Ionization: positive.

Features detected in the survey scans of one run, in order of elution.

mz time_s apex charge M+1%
510.503 939 2.8e1 - -
610.625 939 2.6e1 - -
579.571 939 2.4e1 - -
178.992 939 1.2e1 - -
171.147 939 9.1e0 - -
568.573 939 3.3e1 - -
589.547 939 1.5e1 - -
637.314 939 1.1e1 - -
512.512 940 2.3e1 - -
630.597 940 2.2e1 - -
648.639 940 2.0e1 - -
136.024 940 1.2e1 - -
716.207 940 1.2e1 - -
737.180 940 6.1e0 - -
526.537 940 2.8e1 - -
588.554 940 2.7e1 - -
646.621 940 2.3e1 - -
619.588 940 2.1e1 - -
102.086 940 1.8e1 - -
101.963 940 1.4e1 - -
142.957 940 9.3e0 - -
584.614 940 9.1e0 - -
245.880 941 2.6e1 - -
715.192 941 2.3e1 - -
142.993 941 2.3e1 - -
102.125 941 2.1e1 - -
100.956 941 1.1e1 - -
592.575 942 3.7e1 - -
608.605 942 2.7e1 - -
574.539 942 2.2e1 - -
456.445 942 8.1e0 - -
604.572 942 3.8e1 - -
186.985 942 3.2e1 - -
672.642 942 1.6e1 - -
659.630 942 8.5e0 - -
707.734 942 5.1e0 - -
186.980 943 4.1e1 - -
648.625 943 2.2e1 - -
494.816 943 1.8e1 - -
678.673 943 1.3e1 - -
124.089 943 8.1e0 - -
138.974 943 2.1e1 - -
140.961 943 1.8e1 - -
667.660 943 8.1e0 - -
102.507 943 7.1e0 - -
758.487 944 4.3e1 - -
592.587 944 3.4e1 - -
145.955 944 3.3e1 - -
548.515 944 3.2e1 - -
146.980 944 3.1e1 - -
841.514 944 2.6e1 - -
496.489 944 2.0e1 - -
156.990 944 9.1e0 - -
594.605 944 3.9e1 - -
610.622 944 2.7e1 - -
113.965 944 2.5e1 - -
525.516 944 1.5e1 - -
716.189 944 1.4e1 - -
510.502 945 2.7e1 - -
636.636 945 2.5e1 - -
538.532 945 4.5e1 - -
568.569 945 3.4e1 - -
690.682 945 1.6e1 - -
523.500 945 1.4e1 - -
560.517 946 2.1e1 - -
688.658 946 2.1e1 - -
623.629 946 1.6e1 - -
110.521 946 1.0e1 - -
102.509 946 7.1e0 - -
562.537 946 3.8e1 - -
590.562 946 3.8e1 - -
620.601 946 2.9e1 - -
494.459 946 1.8e1 - -
649.643 946 1.6e1 - -
583.603 946 1.6e1 - -
301.142 946 1.1e1 - -
157.086 946 1.1e1 - -
632.616 947 2.7e1 - -
522.507 947 2.3e1 - -
182.192 947 1.9e1 - -
563.550 947 1.5e1 - -
639.173 947 1.2e1 - -
564.548 947 4.4e1 - -
715.199 947 2.1e1 - -
138.977 947 1.8e1 - -
554.565 948 3.8e1 - -
145.958 948 3.5e1 - -
618.599 948 3.0e1 - -
614.557 948 2.5e1 - -
165.993 948 2.3e1 - -
537.517 948 2.0e1 - -
505.443 948 9.1e0 - -
140.995 948 4.1e1 - -
616.589 948 2.7e1 - -
546.492 948 2.3e1 - -
591.577 948 2.1e1 - -
115.961 948 1.7e1 - -
678.663 948 1.6e1 - -
124.966 948 1.1e1 - -
487.348 948 1.0e1 - -
